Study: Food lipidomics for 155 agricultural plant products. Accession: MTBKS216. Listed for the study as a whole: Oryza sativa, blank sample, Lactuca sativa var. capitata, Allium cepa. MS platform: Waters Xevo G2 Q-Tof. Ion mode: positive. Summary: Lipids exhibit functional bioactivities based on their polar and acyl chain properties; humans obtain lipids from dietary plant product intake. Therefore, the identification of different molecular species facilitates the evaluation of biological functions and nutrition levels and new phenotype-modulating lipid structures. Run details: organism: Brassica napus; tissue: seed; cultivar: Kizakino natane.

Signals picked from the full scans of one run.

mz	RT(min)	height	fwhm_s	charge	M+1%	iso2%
1191.0005	8.32	5.3e2	6	-	-	-
823.7190	8.32	4.7e2	12	-	-	-
371.3138	8.32	4.4e2	24	-	-	-
987.8598	8.36	1.1e3	12	-	-	-
962.8330	8.39	1.4e3	10	-	-	-
399.3475	8.39	1.1e3	18	-	-	-
868.6800	8.39	9.7e2	6	-	-	-
975.8876	8.42	8.7e2	19	-	-	-
1029.9286	8.42	8.1e2	10	-	-	-
894.7005	8.45	1.7e3	8	-	-	-
917.7864	8.45	9.5e2	8	-	-	-
171.1494	8.45	8.8e2	18	-	-	-
171.1461	8.48	1.3e3	29	-	-	-
872.3250	8.48	6.5e2	10	-	-	-
958.8166	8.48	4.8e2	6	-	-	-
929.8189	8.48	4.6e2	16	-	-	-
601.5181	8.52	9.0e2	8	-	-	-
987.8313	8.52	8.0e2	16	-	-	-
195.1219	8.56	7.3e2	23	-	-	-
797.7612	8.56	4.5e2	25	-	-	-
953.8277	8.59	1.6e3	14	1	95	54
1042.6579	8.59	8.2e2	12	-	-	-
600.5108	8.59	8.0e2	8	-	-	-
1194.0129	8.59	6.3e2	8	-	-	-
797.7420	8.62	1.7e3	12	1	29	-
1001.8729	8.62	1.2e3	14	-	-	-
982.8403	8.62	9.2e2	16	-	-	-
1040.6496	8.62	6.6e2	10	-	-	-
919.6889	8.66	1.8e3	14	-	-	-
954.8023	8.66	1.2e3	10	-	-	-
978.8944	8.66	1.2e3	14	-	-	-
193.1441	8.69	1.1e3	20	-	-	-
279.1609	8.69	9.0e2	8	-	-	-
976.8620	8.69	7.3e2	20	-	-	-
1030.9332	8.72	1.7e3	8	-	-	-
427.3769	8.72	1.2e3	15	-	-	-
946.8371	8.72	1.0e3	24	-	-	-
979.8732	8.72	9.7e2	6	-	-	-
228.1992	8.72	7.9e2	29	-	-	-
849.6333	8.76	1.2e3	8	-	-	-
948.8551	8.80	6.6e2	16	-	-	-
964.6541	8.83	1.4e3	9	-	-	-
903.3207	8.87	5.3e2	14	-	-	-
1002.9022	8.90	1.6e3	19	1	69	-
1042.6795	8.90	1.1e3	8	-	-	-
907.7716	8.90	1.1e3	14	-	-	-
988.8373	8.90	8.6e2	15	-	-	-
1011.8749	8.90	8.4e2	14	-	-	-
1046.6860	8.93	1.0e3	8	-	-	-
957.8328	8.93	1.0e3	12	-	-	-
974.8456	8.96	1.5e3	14	1	64	63
1044.6729	8.96	9.8e2	10	1	82	-
371.3176	8.96	3.8e2	11	-	-	-
171.1494	9.00	1.6e3	13	-	-	-
251.1867	9.00	1.5e3	18	-	-	-
1056.9140	9.00	1.1e3	13	-	-	-
984.8550	9.00	8.1e2	14	-	-	-
796.7420	9.04	7.3e2	13	-	-	-
309.2258	9.07	5.7e2	67	-	-	-
383.3708	9.10	1.0e3	8	-	-	-
1006.9117	9.10	1.0e3	17	-	-	-
823.7389	9.10	8.3e2	13	-	-	-
149.0241	9.10	7.2e2	15	-	-	-
933.8232	9.14	8.0e2	10	-	-	-
947.8297	9.17	1.7e3	12	-	-	-
838.7951	9.17	6.4e2	32	-	-	-
1000.8952	9.20	1.5e3	14	-	-	-
988.8680	9.20	9.2e2	14	-	-	-
605.5346	9.24	8.1e2	12	-	-	-
977.8622	9.24	7.0e2	16	-	-	-
901.7096	9.27	1.2e3	8	-	-	-
904.3115	9.27	1.1e3	12	-	-	-
959.8587	9.30	1.2e3	12	-	-	-
1002.9123	9.30	8.8e2	12	-	-	-
1013.8714	9.30	6.4e2	14	-	-	-
987.8504	9.30	6.0e2	39	-	-	-
976.8966	9.30	5.3e2	23	-	-	-
1014.8884	9.30	3.8e2	18	-	-	-
923.7466	9.34	1.6e3	12	1	58	-
1044.7120	9.34	7.8e2	12	-	-	-
1045.9127	9.37	1.5e3	12	-	-	-
149.0227	9.37	1.1e3	20	-	-	-
999.8725	9.37	1.1e3	14	-	-	-
1060.9441	9.37	6.7e2	10	-	-	-
966.8605	9.41	1.4e3	8	-	-	-
237.1684	9.41	7.5e2	8	-	-	-
1007.8812	9.41	6.5e2	14	-	-	-
1016.8976	9.41	4.9e2	16	-	-	-
1070.7160	9.41	3.8e2	12	-	-	-
958.8298	9.44	1.6e3	20	-	-	-
228.1946	9.44	1.2e3	37	-	-	-
1058.9369	9.44	1.1e3	14	-	-	-
371.3178	9.44	7.8e2	20	-	-	-
810.7646	9.44	4.7e2	10	-	-	-
144.9828	9.44	4.7e2	26	-	-	-
1003.9041	9.48	7.3e2	18	-	-	-
822.7310	9.48	6.6e2	8	-	-	-
848.7569	9.48	3.9e2	14	-	-	-
251.1860	9.51	1.4e3	16	-	-	-
922.7861	9.51	1.1e3	12	-	-	-
151.0950	9.51	8.2e2	29	-	-	-
898.7882	9.54	1.8e3	24	-	-	-
897.7668	9.54	6.8e2	12	-	-	-
966.8485	9.54	6.3e2	8	-	-	-
400.3532	9.54	6.3e2	10	-	-	-
794.7081	9.54	4.6e2	20	-	-	-
477.3714	9.54	4.2e2	14	-	-	-
899.7789	9.58	1.5e3	8	-	-	-
900.7627	9.58	1.0e3	16	-	-	-
853.8148	9.58	9.3e2	16	-	-	-
796.7326	9.58	6.4e2	26	-	-	-
848.7739	9.58	4.9e2	18	-	-	-
996.8860	9.61	1.4e3	12	-	-	-
199.1665	9.61	5.1e2	24	-	-	-
167.0348	9.61	4.3e2	12	-	-	-
904.4538	9.68	1.6e3	10	-	-	-
906.6287	9.68	1.2e3	10	-	-	-
102.0905	9.68	4.4e2	40	-	-	-
1035.9155	9.71	1.5e3	10	-	-	-
603.5254	9.71	1.5e3	8	-	-	-
933.0364	9.71	1.2e3	10	-	-	-
1021.7162	9.71	1.0e3	14	-	-	-
930.4073	9.71	8.5e2	10	-	-	-
1021.9432	9.71	8.3e2	12	-	-	-
1015.9021	9.71	6.7e2	18	-	-	-
1020.7203	9.71	6.4e2	11	-	-	-
1018.9018	9.71	5.9e2	16	-	-	-
933.7596	9.75	1.6e3	18	-	-	-
986.8738	9.75	1.6e3	16	-	-	-
988.8840	9.75	1.4e3	16	-	-	-
931.2346	9.75	1.0e3	11	-	-	-
960.8885	9.75	8.0e2	14	-	-	-
1006.8800	9.75	5.3e2	16	-	-	-
898.7783	9.78	6.8e2	50	-	-	-
1004.9122	9.78	5.4e2	14	-	-	-
932.6486	9.78	4.4e2	13	-	-	-
117.0916	9.78	3.9e2	28	-	-	-
1019.8923	9.78	3.7e2	12	-	-	-
171.1292	9.78	3.6e2	29	-	-	-
1009.8947	9.78	3.4e2	20	-	-	-
190.9577	9.81	1.5e3	101	-	-	-
920.8125	9.81	1.0e3	14	-	-	-
449.3369	9.81	8.3e2	25	-	-	-
866.8110	9.81	6.1e2	13	-	-	-
485.4286	9.81	5.5e2	30	-	-	-
879.8244	9.81	5.1e2	8	-	-	-
1000.8883	9.84	1.5e3	22	1	94	-
399.3430	9.84	1.3e3	18	-	-	-
953.7890	9.84	9.1e2	13	-	-	-
1072.7220	9.84	6.1e2	13	-	-	-
1005.9029	9.84	5.3e2	12	-	-	-
156.1138	9.84	3.4e2	12	-	-	-
427.3816	9.87	1.6e3	21	-	-	-
994.8530	9.87	6.2e2	6	-	-	-
878.8278	9.87	3.3e2	8	-	-	-
810.7548	9.90	1.1e3	13	-	-	-
894.8332	9.90	8.3e2	7	-	-	-
836.7572	9.90	5.0e2	10	-	-	-
780.7037	9.90	4.8e2	9	-	-	-
782.7133	9.90	4.1e2	19	-	-	-
401.2195	9.90	3.4e2	13	-	-	-
901.7952	9.91	6.6e2	11	-	-	-
427.3951	9.94	5.3e2	9	-	-	-
327.0749	9.94	4.9e2	11	-	-	-
924.7995	9.94	4.6e2	11	-	-	-
149.0242	9.96	1.3e3	16	-	-	-
1026.9003	9.96	1.1e3	11	1	69	-
193.1471	9.96	6.6e2	10	-	-	-
195.1177	9.96	6.0e2	16	-	-	-
989.8225	9.96	4.9e2	12	-	-	-
477.3774	9.96	4.8e2	8	-	-	-
1010.9007	9.96	4.5e2	8	-	-	-
956.5621	9.96	3.4e2	12	-	-	-
405.2641	9.96	3.4e2	12	-	-	-
485.4373	9.96	3.3e2	17	-	-	-
427.3710	9.98	1.4e3	22	-	-	-
1178.0112	9.98	8.9e2	7	-	-	-
1004.8167	9.98	7.2e2	8	-	-	-
905.8221	9.98	6.6e2	10	-	-	-
428.3881	9.98	6.2e2	8	-	-	-
1074.9354	9.98	4.4e2	12	-	-	-
988.8499	10.00	1.2e3	10	-	-	-
1072.9407	10.00	1.0e3	11	-	-	-
338.3419	10.00	5.7e2	17	-	-	-
1099.9480	10.00	4.6e2	8	-	-	-
1052.9165	10.00	4.5e2	9	-	-	-
896.7686	10.00	3.6e2	13	-	-	-
1044.9078	10.00	3.6e2	9	-	-	-
848.7668	10.00	3.4e2	15	-	-	-
988.8334	10.02	1.4e3	9	-	-	-
963.8396	10.02	1.3e3	7	-	-	-
987.8191	10.02	1.0e3	8	-	-	-
279.1585	10.02	8.9e2	19	-	-	-
796.7186	10.02	8.1e2	17	-	-	-
1013.8974	10.02	6.6e2	7	-	-	-
1030.9010	10.02	5.8e2	11	-	-	-
851.7929	10.02	5.1e2	7	-	-	-
450.3471	10.02	3.3e2	14	-	-	-
1177.0129	10.03	1.1e3	13	-	-	-
823.7607	10.03	4.9e2	8	-	-	-
874.7743	10.03	4.0e2	8	-	-	-
129.1031	10.05	1.6e3	57	-	-	-
877.8035	10.05	4.2e2	33	-	-	-
1011.9039	10.07	1.3e3	12	1	61	-
881.8308	10.07	9.0e2	6	-	-	-
102.0947	10.07	8.2e2	12	-	-	-
111.0919	10.07	5.3e2	12	-	-	-
782.7057	10.07	4.2e2	15	-	-	-
327.0801	10.07	3.9e2	14	-	-	-
927.7745	10.10	1.8e3	11	-	-	-
895.8310	10.10	8.8e2	10	-	-	-
449.3325	10.10	6.6e2	26	-	-	-
950.7928	10.10	4.1e2	9	-	-	-
195.1241	10.13	7.1e2	42	-	-	-
309.2229	10.13	4.0e2	19	-	-	-
127.1134	10.13	3.3e2	13	-	-	-
1018.8980	10.16	5.9e2	11	-	-	-
103.1168	10.16	5.6e2	15	-	-	-
834.7512	10.16	3.3e2	16	-	-	-
696.6455	10.19	1.7e3	12	-	-	-
932.6317	10.19	1.6e3	9	-	-	-
1063.9544	10.19	1.1e3	9	-	-	-
1020.9140	10.19	7.2e2	9	-	-	-
1043.9226	10.19	4.3e2	13	-	-	-
1003.9281	10.22	8.7e2	16	-	-	-
117.0922	10.22	7.3e2	11	-	-	-
421.3190	10.22	3.6e2	14	-	-	-
477.3651	10.25	6.4e2	11	-	-	-
129.1000	10.28	1.2e3	17	-	-	-
808.7314	10.28	8.7e2	14	-	-	-
991.8472	10.28	8.2e2	10	-	-	-
193.1474	10.28	7.6e2	14	-	-	-
114.0929	10.28	5.3e2	21	-	-	-
822.7573	10.28	4.7e2	18	-	-	-
1179.0102	10.30	1.7e3	7	-	-	-
167.0364	10.30	5.6e2	14	-	-	-
1032.9170	10.30	5.2e2	20	-	-	-
1153.0104	10.30	3.4e2	17	-	-	-
1047.9427	10.30	3.3e2	12	-	-	-
1074.9661	10.34	1.4e3	9	-	-	-
959.7379	10.34	1.3e3	11	-	-	-
1029.9172	10.34	8.6e2	9	-	-	-
901.8089	10.34	6.3e2	15	-	-	-
1088.9661	10.34	5.6e2	11	-	-	-
416.3746	10.34	5.0e2	13	-	-	-
190.9591	10.36	1.7e3	28	-	-	-
894.8537	10.36	4.9e2	18	-	-	-
959.5950	10.36	4.3e2	15	-	-	-
103.1132	10.38	1.2e3	13	-	-	-
1114.9840	10.38	5.5e2	8	-	-	-
838.7900	10.38	4.1e2	15	-	-	-
900.7983	10.40	1.2e3	39	-	-	-
901.7875	10.40	9.3e2	15	-	-	-
901.8262	10.40	5.2e2	15	-	-	-
428.3841	10.40	4.5e2	27	-	-	-
1014.9089	10.42	1.2e3	13	-	-	-
193.1423	10.42	9.9e2	6	-	-	-
151.0985	10.42	8.7e2	63	-	-	-
952.8427	10.42	7.1e2	6	-	-	-
187.1280	10.42	4.9e2	17	-	-	-
997.8870	10.42	3.8e2	9	-	-	-
450.3465	10.42	3.3e2	16	-	-	-
951.8269	10.44	1.1e3	8	-	-	-
207.1620	10.44	9.5e2	17	-	-	-
850.7739	10.44	6.3e2	4	-	-	-
156.1153	10.44	4.7e2	25	-	-	-
810.7340	10.44	3.9e2	10	-	-	-
903.8202	10.47	1.6e3	16	1	34	-
1058.9871	10.47	1.3e3	6	1	96	-
984.6615	10.47	9.1e2	6	-	-	-
157.1302	10.47	3.6e2	15	-	-	-
1005.7991	10.49	1.7e3	8	-	-	-
228.1968	10.49	1.6e3	68	-	-	-
989.8848	10.49	1.2e3	18	-	-	-
1179.9957	10.49	6.8e2	5	-	-	-
977.8693	10.49	6.6e2	6	-	-	-
463.3104	10.49	4.2e2	5	-	-	-
852.7732	10.49	3.3e2	8	-	-	-
984.7604	10.50	1.5e3	6	-	-	-
1006.8392	10.50	1.2e3	8	-	-	-
1101.9851	10.50	1.1e3	6	-	-	-
810.7514	10.50	5.3e2	27	-	-	-
252.1889	10.50	4.7e2	8	-	-	-
808.7437	10.50	4.2e2	9	-	-	-
1055.9540	10.51	7.4e2	3	-	-	-
428.3751	10.51	6.6e2	14	-	-	-
485.4291	10.51	4.9e2	27	-	-	-
1006.8139	10.52	1.2e3	8	1	48	-
796.7253	10.52	6.7e2	7	-	-	-
896.7807	10.52	5.2e2	20	-	-	-
195.1288	10.52	5.0e2	5	-	-	-
824.7719	10.52	4.3e2	12	-	-	-
384.3465	10.52	3.6e2	13	-	-	-
179.1270	10.52	3.6e2	21	-	-	-
371.3172	10.54	1.3e3	4	-	-	-
824.7847	10.54	7.7e2	10	-	-	-
1039.9230	10.54	7.5e2	5	-	-	-
111.0901	10.54	7.0e2	14	-	-	-
909.8675	10.54	6.9e2	10	-	-	-
1041.9119	10.54	4.7e2	5	-	-	-
144.9841	10.54	4.5e2	25	-	-	-
171.1501	10.55	1.4e3	64	-	-	-
228.2003	10.55	1.2e3	12	-	-	-
977.8433	10.55	8.9e2	11	-	-	-
421.3212	10.55	7.8e2	10	-	-	-
1015.9191	10.55	7.6e2	9	-	-	-
309.2290	10.55	6.8e2	30	-	-	-
400.3466	10.55	6.0e2	10	-	-	-
139.0430	10.55	5.9e2	17	-	-	-
237.1773	10.55	5.8e2	10	-	-	-
433.3329	10.55	3.3e2	11	-	-	-
822.7489	10.57	6.1e2	13	-	-	-
338.3469	10.57	3.5e2	10	-	-	-
978.8553	10.59	1.2e3	8	-	-	-
449.3250	10.59	6.8e2	13	-	-	-
1014.9097	10.61	1.0e3	12	-	-	-
1014.9625	10.61	9.7e2	11	-	-	-
1050.9631	10.61	8.6e2	5	-	-	-
811.7542	10.61	6.7e2	17	-	-	-
923.8581	10.61	6.6e2	8	-	-	-
166.9598	10.61	4.0e2	15	-	-	-
1005.9241	10.63	6.4e2	5	-	-	-
1008.8193	10.63	6.4e2	9	-	-	-
1036.9299	10.63	6.2e2	9	-	-	-
901.7686	10.63	5.8e2	12	-	-	-
1042.9506	10.63	4.5e2	12	-	-	-
898.7982	10.63	4.0e2	9	-	-	-
251.1819	10.65	1.5e3	13	-	-	-
1016.9004	10.65	6.5e2	4	-	-	-
418.2388	10.65	5.8e2	12	-	-	-
293.1773	10.65	5.0e2	12	-	-	-
1018.9321	10.65	4.9e2	11	-	-	-
1182.0315	10.68	1.6e3	9	-	-	-
1029.9401	10.68	1.5e3	8	-	-	-
961.7359	10.68	1.1e3	8	-	-	-
949.8686	10.68	8.2e2	15	-	-	-
195.1229	10.68	7.9e2	14	-	-	-
1104.7800	10.68	4.0e2	12	-	-	-
1045.9493	10.68	3.8e2	13	-	-	-
1030.9396	10.71	1.8e3	13	1	44	-
987.1793	10.71	7.7e2	8	-	-	-
903.8097	10.71	7.2e2	19	-	-	-
1034.9258	10.71	5.6e2	8	-	-	-
904.7795	10.71	5.0e2	11	-	-	-
102.0946	10.71	3.5e2	15	-	-	-
950.8943	10.73	7.8e2	6	1	91	-
1091.9948	10.73	7.2e2	8	-	-	-
171.1311	10.73	5.8e2	15	-	-	-
961.6765	10.73	5.7e2	10	-	-	-
199.1726	10.73	3.6e2	15	-	-	-
1000.9082	10.76	1.8e3	12	-	-	-
114.0925	10.77	7.8e2	8	-	-	-
836.7686	10.77	7.0e2	17	-	-	-
384.3522	10.77	5.4e2	9	-	-	-
901.7901	10.77	4.8e2	7	-	-	-
898.7713	10.77	4.2e2	4	-	-	-
1054.9475	10.79	1.2e3	6	-	-	-
876.7920	10.79	6.3e2	8	-	-	-
183.1029	10.79	4.9e2	7	-	-	-
198.1586	10.79	4.4e2	14	-	-	-
393.2861	10.79	4.4e2	16	-	-	-
164.9566	10.79	4.4e2	8	-	-	-
449.3323	10.81	7.5e2	5	-	-	-
477.3646	10.81	7.5e2	15	-	-	-
371.3095	10.81	6.4e2	5	-	-	-
797.7612	10.81	4.6e2	5	-	-	-
836.7825	10.81	4.0e2	7	-	-	-
1042.9200	10.81	3.4e2	5	-	-	-
902.8041	10.83	1.2e3	22	-	-	-
444.4059	10.83	5.4e2	17	-	-	-
930.8299	10.83	4.9e2	5	-	-	-
1058.9497	10.83	4.2e2	7	-	-	-
796.7398	10.83	4.2e2	12	-	-	-
207.1633	10.83	4.1e2	12	-	-	-
1017.8868	10.84	6.2e2	12	1	50	-
1060.9448	10.84	5.3e2	6	-	-	-
848.7740	10.84	3.9e2	7	-	-	-
993.9021	10.84	3.9e2	5	-	-	-
1008.8302	10.85	1.6e3	3	1	43	-
1102.9864	10.85	1.4e3	7	1	53	29
1056.9486	10.85	6.6e2	19	-	-	-
923.8616	10.85	5.5e2	6	-	-	-
198.1641	10.85	4.4e2	9	-	-	-
111.0895	10.86	8.0e2	2	-	-	-
987.0583	10.86	3.6e2	3	-	-	-
810.7317	10.86	3.6e2	6	-	-	-
899.7992	10.86	3.6e2	6	-	-	-
878.8039	10.86	3.5e2	7	-	-	-
251.1841	10.87	1.7e3	10	-	-	-
167.0382	10.87	4.4e2	3	-	-	-
267.1458	10.87	3.5e2	4	-	-	-
400.3582	10.87	3.3e2	3	-	-	-
450.3590	10.88	6.4e2	3	-	-	-
820.7491	10.88	5.6e2	3	-	-	-
1002.9306	10.88	1.5e3	4	-	-	-
428.3727	10.88	5.3e2	6	-	-	-
963.9001	10.88	3.4e2	5	-	-	-
922.8707	10.89	6.8e2	7	-	-	-
226.1794	10.90	5.2e2	6	-	-	-
107.0708	10.90	3.8e2	5	-	-	-
